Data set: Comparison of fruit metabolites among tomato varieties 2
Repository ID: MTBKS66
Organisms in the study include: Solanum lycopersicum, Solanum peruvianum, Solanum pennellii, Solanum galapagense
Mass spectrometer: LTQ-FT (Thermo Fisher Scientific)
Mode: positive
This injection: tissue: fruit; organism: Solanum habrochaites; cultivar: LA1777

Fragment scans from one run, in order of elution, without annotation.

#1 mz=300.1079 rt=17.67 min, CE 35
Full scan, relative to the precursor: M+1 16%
ion 120.101: 509
ion 138.158: 999
ion 180.196: 103
ion 203.982: 17
ion 218.867: 29
ion 238.092: 14
ion 240.213: 19
ion 243.171: 10
ion 245.985: 13
ion 250.023: 18
ion 251.204: 11
ion 264.149: 237
ion 269.921: 27
ion 271.828: 18
ion 282.056: 311
ion 283.291: 21
ion 291.282: 112

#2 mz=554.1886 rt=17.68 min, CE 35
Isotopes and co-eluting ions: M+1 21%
ion 163.107: 58
ion 164.063: 17
ion 172.198: 21
ion 182.151: 129
ion 200.168: 400
ion 337.121: 44
ion 344.160: 114
ion 362.131: 120
ion 379.443: 12
ion 380.166: 98
ion 449.029: 22
ion 457.390: 14
ion 473.942: 19
ion 490.282: 63
ion 492.338: 14
ion 508.140: 212
ion 518.183: 456
ion 533.160: 18
ion 536.152: 999
ion 537.194: 11
ion 538.212: 12
ion 541.857: 15
ion 542.595: 11
ion 543.895: 10

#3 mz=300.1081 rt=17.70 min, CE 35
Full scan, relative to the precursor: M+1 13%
ion 138.078: 999
ion 162.194: 19
ion 180.027: 76
ion 193.233: 44
ion 204.088: 11
ion 228.186: 13
ion 254.165: 12
ion 256.160: 17
ion 258.948: 10
ion 264.132: 211
ion 282.010: 246
ion 282.998: 22
ion 291.159: 45
ion 291.801: 31

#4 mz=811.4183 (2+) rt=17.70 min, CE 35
ion 308.164: 24
ion 439.191: 14
ion 456.254: 22
ion 627.393: 17
ion 666.381: 191
ion 670.955: 14
ion 680.249: 521
ion 681.024: 166
ion 713.863: 12
ion 714.612: 12
ion 722.828: 133
ion 723.538: 45
ion 727.611: 33
ion 728.412: 58
ion 736.779: 999
ion 737.474: 366
ion 787.807: 14
ion 788.560: 189
ion 789.453: 24
ion 793.742: 137
ion 794.775: 13
ion 802.318: 51
ion 994.417: 20
ion 995.418: 50
ion 996.557: 12
ion 1065.486: 48
ion 1066.453: 62
ion 1067.708: 12
ion 1137.542: 20
ion 1164.459: 73
ion 1165.507: 174
ion 1166.497: 78
ion 1221.447: 37
ion 1222.502: 82
ion 1223.498: 35
ion 1359.557: 21

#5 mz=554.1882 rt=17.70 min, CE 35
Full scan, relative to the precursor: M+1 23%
ion 163.037: 47
ion 172.050: 25
ion 182.109: 109
ion 200.083: 351
ion 337.136: 53
ion 344.091: 112
ion 362.170: 130
ion 380.293: 87
ion 449.211: 22
ion 465.927: 14
ion 472.864: 26
ion 474.193: 13
ion 490.197: 65
ion 492.293: 37
ion 508.213: 282
ion 518.165: 396
ion 534.443: 16
ion 536.159: 999
ion 537.252: 12
ion 547.690: 12

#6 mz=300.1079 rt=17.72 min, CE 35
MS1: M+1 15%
ion 120.137: 403
ion 121.922: 12
ion 138.042: 999
ion 162.098: 12
ion 180.206: 48
ion 238.253: 11
ion 246.085: 26
ion 254.272: 13
ion 264.174: 278
ion 275.345: 12
ion 277.894: 17
ion 279.136: 13
ion 282.179: 233
ion 283.327: 21
ion 291.221: 108

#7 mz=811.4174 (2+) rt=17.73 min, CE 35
ion 308.280: 18
ion 439.193: 15
ion 456.282: 13
ion 538.293: 14
ion 626.368: 12
ion 666.218: 85
ion 666.875: 29
ion 671.565: 12
ion 680.247: 374
ion 680.996: 104
ion 722.354: 14
ion 723.036: 110
ion 727.846: 19
ion 728.630: 26
ion 736.946: 999
ion 779.779: 11
ion 788.342: 142
ion 788.972: 42
ion 789.585: 13
ion 793.623: 82
ion 794.496: 18
ion 801.933: 20
ion 994.444: 21
ion 995.484: 34
ion 1065.475: 45
ion 1066.477: 50
ion 1067.555: 16
ion 1137.542: 10
ion 1164.462: 66
ion 1165.496: 132
ion 1166.525: 52
ion 1221.694: 27
ion 1222.539: 57
ion 1223.574: 20
ion 1359.617: 10

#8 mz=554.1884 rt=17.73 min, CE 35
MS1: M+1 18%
ion 163.112: 44
ion 182.232: 95
ion 200.127: 222
ion 337.226: 45
ion 344.223: 140
ion 362.081: 129
ion 380.285: 68
ion 449.108: 18
ion 490.005: 51
ion 492.441: 11
ion 496.986: 11
ion 508.291: 188
ion 518.233: 309
ion 528.212: 14
ion 533.315: 18
ion 534.198: 17
ion 536.253: 999
ion 538.283: 15
ion 545.343: 13
ion 547.460: 25

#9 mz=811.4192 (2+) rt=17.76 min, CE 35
ion 308.177: 19
ion 421.274: 11
ion 439.237: 13
ion 456.251: 22
ion 457.050: 10
ion 538.209: 12
ion 626.316: 14
ion 666.201: 95
ion 666.877: 36
ion 680.253: 414
ion 680.972: 123
ion 682.101: 15
ion 714.362: 12
ion 722.817: 95
ion 723.582: 56
ion 727.784: 21
ion 728.443: 33
ion 736.964: 999
ion 737.867: 32
ion 779.435: 11
ion 788.494: 207
ion 789.523: 13
ion 793.288: 51
ion 794.100: 70
ion 801.806: 18
ion 994.410: 24
ion 995.348: 38
ion 1065.501: 39
ion 1066.527: 71
ion 1067.583: 17
ion 1164.444: 75
ion 1165.503: 162
ion 1166.574: 54
ion 1221.522: 25
ion 1222.469: 58
ion 1223.502: 26

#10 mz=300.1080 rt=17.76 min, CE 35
ion 120.095: 563
ion 125.975: 16
ion 138.123: 999
ion 157.044: 11
ion 162.012: 34
ion 162.867: 22
ion 178.059: 17
ion 180.226: 15
ion 208.073: 15
ion 238.181: 22
ion 240.231: 10
ion 241.295: 50
ion 243.969: 16
ion 256.133: 55
ion 258.225: 13
ion 260.985: 12
ion 264.155: 351
ion 267.944: 11
ion 269.109: 49
ion 270.962: 40
ion 272.982: 24
ion 279.788: 31
ion 282.052: 379
ion 283.174: 44
ion 285.220: 30
ion 286.244: 45

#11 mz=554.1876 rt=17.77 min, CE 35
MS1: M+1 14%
ion 163.110: 43
ion 182.088: 157
ion 183.182: 10
ion 200.132: 188
ion 337.154: 44
ion 344.107: 368
ion 362.215: 179
ion 379.098: 15
ion 380.162: 63
ion 449.115: 29
ion 457.702: 12
ion 490.211: 66
ion 492.410: 13
ion 508.203: 203
ion 518.119: 430
ion 526.299: 10
ion 532.859: 12
ion 536.195: 999
ion 537.102: 14
ion 542.919: 11

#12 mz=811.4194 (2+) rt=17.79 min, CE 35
ion 308.263: 23
ion 309.229: 12
ion 456.195: 23
ion 555.237: 12
ion 611.968: 13
ion 657.663: 16
ion 665.910: 46
ion 666.575: 115
ion 671.690: 23
ion 680.245: 515
ion 681.005: 161
ion 722.787: 115
ion 723.567: 42
ion 727.689: 21
ion 728.399: 48
ion 736.778: 999
ion 737.483: 403
ion 780.846: 14
ion 788.533: 271
ion 789.481: 24
ion 793.587: 65
ion 794.309: 37
ion 802.236: 51
ion 994.417: 18
ion 995.436: 41
ion 1038.396: 13
ion 1065.476: 56
ion 1066.547: 79
ion 1067.624: 20
ion 1164.661: 89
ion 1165.502: 176
ion 1166.523: 62
ion 1221.482: 19
ion 1222.509: 75
ion 1223.572: 20
ion 1359.471: 18

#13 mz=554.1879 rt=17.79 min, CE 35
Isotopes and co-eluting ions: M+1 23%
ion 163.165: 58
ion 182.197: 156
ion 200.203: 192
ion 229.087: 11
ion 337.204: 71
ion 344.151: 481
ion 362.106: 210
ion 380.151: 73
ion 449.216: 19
ion 474.247: 10
ion 490.151: 80
ion 492.173: 11
ion 508.260: 195
ion 518.196: 495
ion 533.465: 12
ion 536.196: 999
ion 542.250: 34
ion 544.651: 11

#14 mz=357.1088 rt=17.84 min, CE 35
ion 145.042: 50
ion 146.105: 27
ion 147.081: 20
ion 163.046: 999
ion 164.092: 541
ion 165.094: 654
ion 339.189: 14

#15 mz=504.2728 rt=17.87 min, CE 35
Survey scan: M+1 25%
ion 153.159: 50
ion 165.077: 41
ion 195.095: 15
ion 222.073: 534
ion 236.221: 27
ion 252.166: 999
ion 266.236: 87
ion 283.258: 34
ion 310.225: 38
ion 323.236: 19
ion 340.243: 11
ion 486.288: 156
ion 487.255: 312

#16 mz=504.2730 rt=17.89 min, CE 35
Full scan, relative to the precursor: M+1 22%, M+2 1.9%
ion 153.073: 49
ion 165.187: 54
ion 222.105: 700
ion 223.166: 17
ion 236.087: 32
ion 252.146: 999
ion 266.236: 111
ion 283.182: 52
ion 292.331: 13
ion 293.313: 46
ion 310.231: 29
ion 323.279: 20
ion 340.361: 26
ion 486.310: 143
ion 487.368: 353
ion 488.391: 11

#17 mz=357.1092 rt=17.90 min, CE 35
ion 145.101: 62
ion 147.113: 32
ion 163.085: 999
ion 164.112: 454
ion 165.123: 715
ion 305.133: 10
ion 311.993: 24
ion 338.840: 13

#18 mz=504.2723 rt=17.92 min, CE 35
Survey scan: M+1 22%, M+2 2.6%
ion 153.156: 49
ion 165.182: 87
ion 194.966: 13
ion 221.236: 36
ion 222.144: 808
ion 236.260: 22
ion 239.254: 13
ion 252.126: 999
ion 253.200: 18
ion 266.211: 125
ion 283.125: 64
ion 292.269: 17
ion 293.260: 38
ion 310.289: 21
ion 322.332: 17
ion 323.207: 25
ion 340.332: 37
ion 486.396: 203
ion 487.283: 387
ion 488.301: 24

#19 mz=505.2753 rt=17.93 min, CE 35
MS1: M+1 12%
ion 153.155: 62
ion 154.085: 21
ion 165.182: 102
ion 166.058: 44
ion 195.067: 26
ion 222.121: 999
ion 223.148: 727
ion 236.248: 36
ion 237.098: 27
ion 252.132: 898
ion 253.228: 765
ion 254.245: 12
ion 266.141: 147
ion 267.213: 150
ion 283.273: 54
ion 284.181: 54
ion 293.127: 81
ion 294.168: 62
ion 310.268: 31
ion 311.272: 46
ion 323.322: 31
ion 324.306: 20
ion 340.277: 14
ion 341.202: 48
ion 487.294: 361
ion 488.298: 682
ion 490.117: 11

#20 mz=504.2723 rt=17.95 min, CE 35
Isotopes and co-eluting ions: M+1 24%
ion 153.174: 43
ion 165.029: 55
ion 195.151: 12
ion 221.198: 32
ion 222.111: 999
ion 223.228: 12
ion 236.209: 33
ion 252.122: 835
ion 253.213: 13
ion 266.136: 165
ion 283.247: 67
ion 292.255: 16
ion 293.275: 58
ion 310.315: 25
ion 322.279: 13
ion 323.346: 21
ion 340.195: 30
ion 486.307: 157
ion 487.275: 421
ion 488.223: 20

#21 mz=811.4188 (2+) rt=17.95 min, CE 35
ion 308.230: 22
ion 421.229: 14
ion 439.124: 16
ion 456.206: 12
ion 457.170: 12
ion 539.270: 19
ion 666.232: 104
ion 666.926: 43
ion 671.534: 25
ion 680.250: 507
ion 680.958: 136
ion 722.893: 160
ion 727.987: 40
ion 728.701: 19
ion 736.461: 287
ion 737.063: 999
ion 764.496: 14
ion 788.263: 169
ion 788.960: 86
ion 793.651: 94
ion 794.438: 23
ion 795.423: 12
ion 801.818: 18
ion 802.518: 20
ion 994.447: 23
ion 995.478: 31
ion 1065.497: 51
ion 1066.475: 58
ion 1067.476: 14
ion 1164.517: 101
ion 1165.531: 166
ion 1166.540: 72
ion 1221.585: 32
ion 1222.557: 80
ion 1223.573: 16
ion 1359.514: 13

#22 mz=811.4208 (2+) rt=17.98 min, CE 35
ion 308.248: 24
ion 538.200: 13
ion 666.248: 111
ion 666.880: 39
ion 671.718: 14
ion 672.428: 13
ion 679.827: 79
ion 680.457: 485
ion 681.455: 30
ion 714.548: 13
ion 722.765: 124
ion 723.506: 43
ion 727.961: 47
ion 728.961: 25
ion 736.763: 999
ion 737.380: 280
ion 738.012: 63
ion 779.594: 16
ion 788.277: 176
ion 788.918: 105
ion 793.616: 92
ion 794.588: 26
ion 802.080: 47
ion 994.394: 18
ion 995.462: 37
ion 1065.357: 42
ion 1066.368: 70
ion 1067.360: 19
ion 1136.921: 15
ion 1164.521: 82
ion 1165.441: 217
ion 1166.510: 52
ion 1221.483: 24
ion 1222.499: 72
ion 1223.570: 30
ion 1359.410: 16

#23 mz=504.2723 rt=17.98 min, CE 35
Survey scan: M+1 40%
ion 153.114: 44
ion 165.099: 81
ion 195.112: 12
ion 222.067: 999
ion 223.104: 16
ion 236.227: 42
ion 239.106: 20
ion 252.158: 877
ion 253.269: 14
ion 266.201: 187
ion 283.196: 74
ion 292.293: 30
ion 293.291: 58
ion 310.313: 54
ion 323.403: 22
ion 340.370: 36
ion 342.252: 23
ion 415.269: 29
ion 468.296: 14
ion 471.179: 15
ion 472.204: 20
ion 486.328: 209
ion 487.293: 480
ion 488.384: 13

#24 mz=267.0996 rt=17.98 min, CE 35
ion 151.161: 148
ion 169.071: 80
ion 203.203: 12
ion 238.992: 18
ion 248.988: 999
ion 258.008: 11

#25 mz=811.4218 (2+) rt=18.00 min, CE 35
ion 308.201: 25
ion 421.267: 17
ion 456.318: 17
ion 509.286: 13
ion 538.311: 15
ion 539.447: 13
ion 666.173: 121
ion 666.945: 70
ion 680.207: 427
ion 680.932: 182
ion 682.551: 17
ion 691.418: 18
ion 714.608: 15
ion 722.737: 119
ion 723.519: 51
ion 727.931: 48
ion 728.755: 24
ion 736.761: 999
ion 737.448: 337
ion 780.506: 16
ion 788.493: 224
ion 789.410: 19
ion 793.590: 86
ion 794.438: 47
ion 801.854: 26
ion 994.382: 28
ion 995.365: 47
ion 1065.388: 43
ion 1066.436: 69
ion 1067.468: 26
ion 1164.466: 62
ion 1165.546: 190
ion 1166.567: 52
ion 1221.572: 41
ion 1222.502: 73
ion 1223.627: 43

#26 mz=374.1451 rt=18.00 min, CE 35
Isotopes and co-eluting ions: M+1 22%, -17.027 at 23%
ion 145.126: 24
ion 177.098: 486
ion 180.058: 41
ion 195.046: 999
ion 212.028: 54
ion 339.178: 24

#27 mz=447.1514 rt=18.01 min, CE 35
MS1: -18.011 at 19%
ion 178.001: 26
ion 233.213: 45
ion 243.237: 30
ion 255.264: 41
ion 257.210: 19
ion 268.073: 110
ion 269.272: 33
ion 271.310: 69
ion 281.974: 25
ion 283.756: 35
ion 285.178: 999
ion 288.912: 38
ion 303.737: 24
ion 313.170: 158
ion 314.302: 27
ion 350.800: 182
ion 356.293: 24
ion 373.863: 39
ion 376.262: 27
ion 385.371: 49
ion 389.249: 35
ion 397.777: 50
ion 401.395: 45
ion 404.071: 33
ion 405.156: 43
ion 409.694: 43
ion 411.346: 221
ion 415.299: 22
ion 418.262: 20
ion 425.662: 57
ion 427.222: 76
ion 429.318: 499
ion 431.479: 81
ion 435.324: 81
ion 437.725: 441
ion 438.409: 246

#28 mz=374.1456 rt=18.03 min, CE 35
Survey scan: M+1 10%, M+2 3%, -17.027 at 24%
ion 144.994: 27
ion 177.160: 491
ion 180.132: 44
ion 195.091: 999
ion 212.006: 62
ion 338.879: 53
ion 356.333: 13

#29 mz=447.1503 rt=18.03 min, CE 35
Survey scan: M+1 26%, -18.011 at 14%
ion 186.031: 46
ion 190.062: 71
ion 195.194: 40
ion 204.209: 48
ion 226.253: 36
ion 247.005: 115
ion 252.925: 62
ion 254.972: 66
ion 266.240: 66
ion 271.124: 289
ion 285.267: 810
ion 299.344: 98
ion 311.168: 81
ion 313.215: 63
ion 316.009: 126
ion 318.328: 55
ion 341.202: 51
ion 351.239: 172
ion 353.221: 81
ion 368.384: 105
ion 374.235: 51
ion 387.769: 79
ion 389.104: 51
ion 395.953: 89
ion 397.979: 71
ion 401.381: 88
ion 403.167: 286
ion 404.448: 37
ion 408.965: 62
ion 411.236: 147
ion 419.157: 137
ion 424.136: 115
ion 428.706: 187
ion 429.306: 947
ion 438.110: 999
ion 438.892: 104

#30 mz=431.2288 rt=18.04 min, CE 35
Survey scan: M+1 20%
ion 179.110: 586
ion 181.048: 242
ion 187.055: 72
ion 189.117: 238
ion 219.114: 57
ion 233.108: 193
ion 236.749: 66
ion 242.972: 179
ion 253.111: 225
ion 255.146: 554
ion 264.979: 121
ion 269.101: 139
ion 275.148: 56
ion 279.098: 115
ion 289.070: 72
ion 297.090: 218
ion 315.392: 67
ion 326.232: 99
ion 338.076: 67
ion 342.101: 73
ion 343.121: 92
ion 348.339: 170
ion 349.320: 58
ion 356.141: 156
ion 366.757: 75
ion 369.239: 106
ion 371.028: 190
ion 373.788: 105
ion 387.138: 56
ion 395.202: 528
ion 395.938: 71
ion 399.195: 282
ion 401.487: 83
ion 413.215: 999
ion 421.728: 57
ion 422.351: 273

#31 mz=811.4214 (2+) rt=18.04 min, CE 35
ion 308.339: 18
ion 309.333: 10
ion 407.306: 12
ion 456.360: 17
ion 538.433: 13
ion 666.133: 125
ion 666.944: 36
ion 672.147: 13
ion 679.876: 94
ion 680.501: 435
ion 681.342: 53
ion 682.366: 11
ion 714.497: 12
ion 722.797: 101
ion 723.641: 30
ion 728.364: 63
ion 736.430: 178
ion 737.171: 999
ion 779.764: 15
ion 788.368: 191
ion 789.004: 95
ion 793.227: 40
ion 794.094: 87
ion 802.069: 48
ion 994.372: 21
ion 995.463: 22
ion 1065.474: 55
ion 1066.472: 73
ion 1067.500: 20
ion 1164.569: 87
ion 1165.597: 157
ion 1166.584: 48
ion 1221.573: 23
ion 1222.472: 80
ion 1223.488: 23
ion 1359.560: 13

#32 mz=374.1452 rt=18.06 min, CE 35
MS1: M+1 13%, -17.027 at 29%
ion 145.126: 39
ion 177.102: 477
ion 180.112: 42
ion 195.048: 999
ion 212.016: 59
ion 338.368: 21
ion 339.058: 37
ion 356.252: 11

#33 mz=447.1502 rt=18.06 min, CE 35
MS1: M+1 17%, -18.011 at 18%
ion 159.034: 38
ion 173.068: 176
ion 178.183: 130
ion 183.900: 49
ion 201.101: 105
ion 215.101: 39
ion 232.213: 91
ion 243.289: 37
ion 247.077: 127
ion 249.080: 76
ion 260.068: 101
ion 261.090: 35
ion 267.141: 42
ion 271.110: 42
ion 279.226: 57
ion 285.090: 157
ion 287.048: 121
ion 314.186: 119
ion 328.988: 46
ion 336.387: 68
ion 348.233: 51
ion 350.809: 741
ion 365.293: 200
ion 366.199: 113
ion 376.426: 98
ion 383.422: 69
ion 401.105: 177
ion 410.780: 78
ion 412.286: 43
ion 413.046: 46
ion 422.447: 276
ion 425.810: 43
ion 429.212: 999
ion 430.123: 52
ion 435.000: 121
ion 438.019: 753

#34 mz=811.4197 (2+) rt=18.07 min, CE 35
ion 308.290: 20
ion 421.248: 15
ion 439.233: 12
ion 538.219: 14
ion 555.377: 15
ion 626.254: 11
ion 666.255: 166
ion 667.067: 28
ion 671.504: 25
ion 680.237: 521
ion 681.042: 144
ion 682.382: 16
ion 722.836: 138
ion 723.557: 50
ion 727.782: 33
ion 728.562: 59
ion 736.807: 999
ion 737.549: 253
ion 788.474: 207
ion 789.550: 21
ion 793.627: 79
ion 794.517: 20
ion 801.859: 42
ion 994.387: 29
ion 995.466: 40
ion 1065.354: 26
ion 1066.431: 74
ion 1067.420: 20
ion 1137.499: 17
ion 1164.454: 75
ion 1165.508: 156
ion 1166.470: 66
ion 1221.477: 28
ion 1222.480: 66
ion 1223.531: 20
ion 1359.612: 29

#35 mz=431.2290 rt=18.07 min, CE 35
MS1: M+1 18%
ion 137.137: 77
ion 163.159: 83
ion 179.021: 296
ion 180.155: 156
ion 181.169: 135
ion 205.192: 92
ion 219.040: 49
ion 233.250: 205
ion 243.147: 196
ion 247.145: 60
ion 250.921: 69
ion 253.203: 95
ion 255.062: 201
ion 261.040: 64
ion 269.282: 102
ion 296.727: 79
ion 311.091: 74
ion 318.263: 201
ion 335.081: 121
ion 343.036: 103
ion 351.657: 135
ion 361.151: 116
ion 369.710: 76
ion 377.022: 165
ion 381.908: 53
ion 384.894: 79
ion 395.302: 175
ion 399.245: 147
ion 405.931: 62
ion 408.760: 76
ion 410.006: 181
ion 413.153: 999
ion 414.089: 155
ion 414.973: 78
ion 422.356: 233
ion 422.989: 142

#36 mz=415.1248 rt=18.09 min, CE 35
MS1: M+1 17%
ion 141.017: 91
ion 147.043: 522
ion 157.197: 79
ion 197.167: 179
ion 198.891: 100
ion 217.945: 76
ion 229.255: 98
ion 231.017: 68
ion 238.982: 613
ion 251.167: 95
ion 253.176: 288
ion 254.256: 260
ion 256.183: 153
ion 268.090: 116
ion 274.932: 80
ion 284.323: 365
ion 294.362: 88
ion 303.798: 78
ion 305.125: 95
ion 318.709: 287
ion 323.051: 999
ion 327.298: 69
ion 333.218: 253
ion 347.100: 294
ion 350.061: 128
ion 365.738: 151
ion 369.015: 137
ion 378.394: 376
ion 392.334: 101
ion 394.784: 199
ion 396.248: 840
ion 397.022: 857
ion 397.940: 111
ion 399.392: 181
ion 405.928: 649
ion 406.973: 378

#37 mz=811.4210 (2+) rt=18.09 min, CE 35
ion 308.220: 25
ion 399.219: 13
ion 439.224: 14
ion 456.253: 22
ion 538.212: 16
ion 666.379: 172
ion 667.403: 13
ion 671.703: 18
ion 680.239: 419
ion 680.917: 209
ion 691.602: 19
ion 722.755: 131
ion 723.578: 40
ion 727.820: 43
ion 728.727: 28
ion 736.776: 999
ion 737.460: 362
ion 788.523: 211
ion 789.608: 17
ion 793.331: 57
ion 794.047: 62
ion 802.119: 37
ion 994.514: 26
ion 995.653: 26
ion 996.457: 14
ion 1065.719: 42
ion 1066.446: 61
ion 1067.418: 38
ion 1147.507: 14
ion 1164.563: 78
ion 1165.552: 167
ion 1166.464: 42
ion 1221.437: 34
ion 1222.609: 86
ion 1223.613: 29
ion 1359.555: 16

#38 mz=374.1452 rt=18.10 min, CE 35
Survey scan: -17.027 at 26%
ion 145.124: 28
ion 177.059: 405
ion 180.072: 43
ion 195.101: 999
ion 211.928: 59
ion 235.171: 10
ion 310.129: 60
ion 327.951: 16
ion 338.679: 38
ion 356.216: 32
ion 365.205: 15

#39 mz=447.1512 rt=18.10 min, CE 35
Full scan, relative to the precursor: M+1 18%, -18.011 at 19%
ion 139.081: 87
ion 163.042: 105
ion 186.039: 105
ion 203.221: 104
ion 221.960: 560
ion 224.972: 244
ion 243.299: 143
ion 249.746: 529
ion 269.210: 93
ion 270.032: 142
ion 283.082: 145
ion 285.162: 437
ion 313.121: 249
ion 314.123: 90
ion 325.064: 90
ion 325.664: 98
ion 329.171: 219
ion 342.164: 784
ion 351.023: 161
ion 358.048: 174
ion 371.222: 696
ion 375.393: 100
ion 391.880: 218
ion 393.014: 324
ion 394.227: 106
ion 401.192: 235
ion 409.293: 213
ion 411.259: 999
ion 412.372: 93
ion 414.044: 97
ion 418.875: 185
ion 425.145: 402
ion 429.248: 953
ion 430.808: 194
ion 437.707: 381
ion 438.368: 146

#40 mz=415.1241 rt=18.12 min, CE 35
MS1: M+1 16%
ion 147.048: 690
ion 202.113: 43
ion 221.156: 57
ion 223.838: 38
ion 224.965: 36
ion 229.180: 40
ion 239.094: 619
ion 253.146: 174
ion 257.246: 37
ion 266.130: 71
ion 275.111: 60
ion 284.177: 162
ion 289.206: 37
ion 296.161: 39
ion 300.177: 75
ion 305.125: 327
ion 323.004: 999
ion 327.306: 44
ion 333.152: 42
ion 346.883: 180
ion 348.726: 216
ion 355.316: 36
ion 358.711: 37
ion 365.869: 154
ion 369.445: 60
ion 371.186: 96
ion 379.412: 103
ion 382.849: 154
ion 387.020: 123
ion 387.821: 151
ion 392.473: 68
ion 393.923: 54
ion 396.304: 795
ion 397.193: 950
ion 406.149: 519
ion 406.886: 608
